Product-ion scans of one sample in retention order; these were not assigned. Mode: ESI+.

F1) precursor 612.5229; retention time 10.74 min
168.102|13,
182.135|16,
186.133|18,
196.129|100,
197.027|15,
210.100|36,
214.079|60,
215.102|14,
235.116|5,
286.031|5,
314.145|14,
332.241|6,
371.086|9,
385.229|11,
386.122|6,
397.995|5,
399.171|18,
399.680|7,
409.181|7,
413.231|19,
415.148|5,
442.149|5,
485.180|16,
499.246|45,
500.169|12,
533.291|8,
567.199|24,
568.224|10,
579.304|8,
584.081|31,
584.334|8,
585.285|10,
590.036|9,
593.192|7,
594.385|10,
595.360|5

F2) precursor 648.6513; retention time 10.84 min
218.086|11,
250.059|12,
308.088|22,
322.112|25,
336.146|64,
337.172|13,
350.148|24,
351.211|7,
354.151|8,
363.125|5,
421.211|12,
435.229|49,
436.262|14,
449.242|6,
463.220|63,
464.210|12,
521.261|36,
535.223|100,
536.213|28,
537.215|6,
549.185|17,
563.259|40,
564.303|11

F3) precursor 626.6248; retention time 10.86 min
182.128|16,
183.207|5,
186.139|13,
196.101|100,
197.158|11,
200.193|8,
210.152|75,
214.091|64,
215.140|6,
228.112|20,
240.084|4,
300.084|6,
386.085|5,
399.244|5,
412.973|11,
413.215|26,
414.250|8,
431.084|4,
441.217|5,
445.247|6,
485.247|5,
499.250|26,
500.257|5,
513.175|43,
514.120|14,
597.896|7,
598.379|49,
599.172|6,
599.434|5

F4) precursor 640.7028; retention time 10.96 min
186.082|6,
196.118|100,
197.110|12,
214.088|54,
215.140|4,
314.113|5,
427.181|31,
428.235|8,
445.220|5,
527.247|31,
528.318|5,
612.181|9,
612.429|4

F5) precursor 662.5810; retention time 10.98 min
218.065|18,
336.139|90,
337.156|25,
354.170|8,
449.238|41,
450.283|5,
549.245|100,
550.249|19

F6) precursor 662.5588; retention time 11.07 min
218.116|14,
236.088|5,
336.140|100,
337.167|19,
354.126|10,
449.205|26,
450.214|4,
549.235|97,
550.280|23,
551.271|6

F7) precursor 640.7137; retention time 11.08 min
196.128|100,
197.146|11,
214.095|45,
314.146|7,
427.223|27,
428.200|5,
527.270|36,
528.237|12,
612.340|13

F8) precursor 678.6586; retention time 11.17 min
352.105|46,
353.121|8,
465.190|42,
466.211|11,
467.221|5,
565.209|100,
566.220|21,
567.247|6

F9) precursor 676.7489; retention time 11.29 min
218.052|19,
232.103|6,
236.049|5,
336.163|96,
337.159|19,
338.129|4,
350.163|38,
351.129|10,
354.117|14,
449.218|12,
463.204|24,
464.240|7,
481.274|5,
549.219|49,
550.224|8,
563.254|100,
564.232|22,
565.176|6

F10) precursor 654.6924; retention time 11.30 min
196.128|69,
197.152|16,
210.145|100,
211.124|12,
214.143|54,
228.104|26,
314.176|5,
327.976|8,
427.234|13,
441.233|26,
442.278|6,
443.203|4,
459.201|5,
527.207|15,
528.252|12,
541.269|32,
542.275|7,
626.322|17,
627.325|7

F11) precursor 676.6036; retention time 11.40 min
218.060|9,
232.188|8,
236.140|6,
336.148|100,
337.149|16,
350.176|50,
351.196|11,
354.160|9,
368.170|4,
449.212|15,
463.228|29,
464.202|6,
549.246|46,
550.255|10,
563.249|83,
564.247|21

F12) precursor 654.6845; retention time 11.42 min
186.119|5,
196.120|77,
197.116|11,
200.126|5,
210.137|100,
211.168|12,
214.109|46,
215.094|5,
228.139|22,
314.137|8,
427.209|13,
440.833|6,
441.231|34,
442.275|5,
527.255|35,
541.278|58,
542.246|15,
626.343|21

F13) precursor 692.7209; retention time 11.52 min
234.081|6,
352.084|53,
353.125|12,
366.108|23,
367.138|4,
465.208|30,
479.190|48,
480.263|12,
565.256|49,
566.209|11,
579.227|100,
580.180|19,
581.248|7

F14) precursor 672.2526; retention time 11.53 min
654.367|100,
655.272|41,
656.327|9

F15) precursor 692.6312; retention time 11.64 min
248.109|5,
352.100|65,
353.131|14,
366.084|35,
367.107|7,
465.185|35,
466.143|8,
479.177|40,
480.187|16,
565.232|54,
566.195|13,
579.201|100,
580.225|29,
581.204|6

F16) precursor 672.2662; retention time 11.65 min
654.362|100,
655.291|39,
656.285|9

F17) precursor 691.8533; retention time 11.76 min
218.106|6,
232.132|10,
336.161|36,
337.146|7,
350.192|68,
351.185|16,
352.197|5,
368.199|5,
463.253|29,
464.265|5,
477.279|14,
563.277|100,
564.235|25,
565.263|7,
577.247|48,
578.299|13,
579.216|6

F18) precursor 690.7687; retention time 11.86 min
218.108|8,
232.121|20,
336.166|46,
337.200|6,
350.165|100,
351.169|20,
354.138|6,
368.217|15,
463.265|25,
464.207|7,
477.230|15,
563.272|95,
564.217|22,
565.280|5,
577.229|50,
578.275|13

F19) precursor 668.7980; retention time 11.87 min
196.079|15,
210.126|100,
211.150|11,
214.111|15,
228.135|27,
441.239|17,
442.214|4,
455.116|5,
458.871|4,
541.257|28,
542.314|9,
555.196|8,
640.276|10

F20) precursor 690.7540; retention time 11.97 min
218.077|8,
232.113|18,
250.137|5,
336.174|46,
337.155|8,
350.174|100,
351.142|22,
352.230|5,
354.108|6,
368.211|13,
463.245|28,
464.253|6,
477.309|12,
563.278|75,
564.276|19,
577.247|51,
578.273|14

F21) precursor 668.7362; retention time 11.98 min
196.126|17,
200.125|6,
210.138|100,
211.193|10,
214.126|13,
228.116|33,
314.112|5,
328.179|6,
441.222|16,
442.281|4,
455.269|6,
541.276|34,
542.250|14,
555.238|10,
640.359|11

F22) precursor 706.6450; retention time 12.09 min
352.127|35,
353.102|6,
354.111|6,
366.105|59,
367.136|9,
368.152|6,
479.198|53,
480.236|15,
481.188|6,
493.192|27,
494.212|6,
495.246|5,
579.227|100,
580.268|24,
593.210|60,
594.214|11

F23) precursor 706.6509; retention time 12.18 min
248.057|4,
352.120|33,
354.048|5,
366.113|54,
367.104|10,
368.147|4,
479.197|56,
480.233|13,
493.239|24,
494.275|9,
579.223|100,
580.237|16,
581.187|6,
593.180|64,
594.244|14,
595.284|4

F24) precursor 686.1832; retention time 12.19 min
668.397|100,
669.306|40,
670.337|7

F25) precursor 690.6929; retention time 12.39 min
218.081|7,
232.147|16,
250.053|5,
336.141|43,
337.092|5,
350.166|91,
351.181|22,
354.136|5,
368.122|11,
463.240|25,
464.257|5,
477.284|14,
478.204|6,
563.273|100,
564.238|26,
577.275|49,
578.252|15

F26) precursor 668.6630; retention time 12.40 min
196.150|18,
200.024|5,
210.126|100,
211.115|13,
214.104|11,
228.140|30,
441.197|15,
455.327|7,
541.263|39,
542.245|6,
555.263|9,
640.300|16

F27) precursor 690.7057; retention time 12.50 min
218.111|6,
232.103|18,
336.137|48,
337.142|9,
350.159|100,
351.144|13,
354.179|4,
368.135|8,
463.224|25,
464.252|9,
477.233|10,
478.278|6,
563.258|91,
564.282|16,
577.271|42,
578.257|11

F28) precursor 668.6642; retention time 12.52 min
196.088|20,
197.121|4,
200.115|6,
210.126|100,
211.066|17,
214.108|15,
228.080|29,
328.119|6,
337.092|29,
338.208|10,
339.082|4,
427.292|4,
441.307|19,
455.327|14,
456.298|5,
459.191|5,
528.210|5,
541.228|34,
542.268|11,
555.187|5,
555.385|6,
640.274|22,
641.366|9,
648.570|4,
652.328|10

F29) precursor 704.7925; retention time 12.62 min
232.138|14,
350.144|100,
351.182|21,
368.201|8,
477.257|23,
478.293|5,
577.273|92,
578.242|28

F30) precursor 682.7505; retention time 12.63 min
200.166|11,
210.133|100,
211.188|17,
228.107|50,
328.134|9,
455.284|23,
555.268|34,
556.267|8,
654.239|5

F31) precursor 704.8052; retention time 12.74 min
232.128|17,
250.096|6,
350.174|100,
351.161|16,
364.178|6,
368.211|11,
477.284|26,
478.270|5,
577.271|87,
578.252|25

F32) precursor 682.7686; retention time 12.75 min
200.142|8,
210.118|100,
211.166|6,
228.113|46,
455.245|25,
555.241|30,
556.220|10,
654.366|10,
677.332|5

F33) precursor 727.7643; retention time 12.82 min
210.134|19,
228.118|11,
368.445|18,
369.393|11,
455.267|5,
555.293|7,
682.359|100,
683.338|29,
684.357|4

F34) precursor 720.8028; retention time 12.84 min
248.059|5,
366.143|66,
367.151|19,
368.086|4,
493.259|51,
494.247|13,
593.229|100,
594.247|25,
595.222|5,
607.231|6,
671.370|5

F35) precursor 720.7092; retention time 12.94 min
365.241|6,
366.130|72,
367.143|14,
368.128|7,
493.239|54,
494.221|15,
593.241|100,
594.224|26,
595.217|8,
607.259|5,
701.395|9,
702.421|4

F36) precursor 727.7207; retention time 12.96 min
210.136|20,
228.123|10,
350.294|5,
351.412|7,
368.399|66,
369.400|70,
555.285|9,
682.333|100,
683.302|24

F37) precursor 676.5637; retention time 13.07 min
218.123|13,
232.117|8,
336.145|73,
337.147|18,
350.167|42,
351.155|7,
354.119|4,
368.143|5,
449.244|14,
450.266|4,
463.252|24,
464.328|6,
549.253|55,
550.209|8,
563.241|100,
564.258|22,
565.161|4,
657.371|5,
672.425|5

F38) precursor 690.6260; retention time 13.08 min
218.093|9,
232.114|15,
233.132|7,
336.150|43,
337.150|7,
350.160|90,
351.160|21,
352.201|6,
354.163|6,
368.194|11,
463.239|34,
464.233|6,
477.247|14,
478.286|4,
563.262|100,
564.225|19,
565.228|5,
577.288|51,
578.238|14,
579.213|5,
682.339|9

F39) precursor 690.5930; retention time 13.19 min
218.100|4,
232.117|11,
233.099|7,
250.124|5,
336.172|37,
337.116|12,
350.167|100,
351.118|16,
354.156|5,
368.224|10,
463.263|27,
464.149|4,
477.232|11,
563.278|87,
564.239|18,
565.204|5,
577.274|51,
578.274|12

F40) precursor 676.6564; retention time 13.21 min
218.088|18,
232.129|12,
236.126|6,
250.117|4,
336.150|88,
337.166|20,
350.142|41,
351.170|9,
352.193|5,
354.164|10,
368.167|9,
449.214|14,
463.209|31,
464.230|9,
549.252|50,
550.314|9,
563.287|100,
564.241|23,
565.216|5,
657.341|6

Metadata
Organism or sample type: Fungi
MS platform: amaZon X
Preparation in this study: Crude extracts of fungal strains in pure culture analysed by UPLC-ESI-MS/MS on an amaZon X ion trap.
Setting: root endosphere isolate
Material: crude extract of pure fungal culture
Method: UPLC-ESI-MS/MS, amaZon X
Project: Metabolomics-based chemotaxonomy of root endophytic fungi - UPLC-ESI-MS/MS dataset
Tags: Endophytes, Fungi
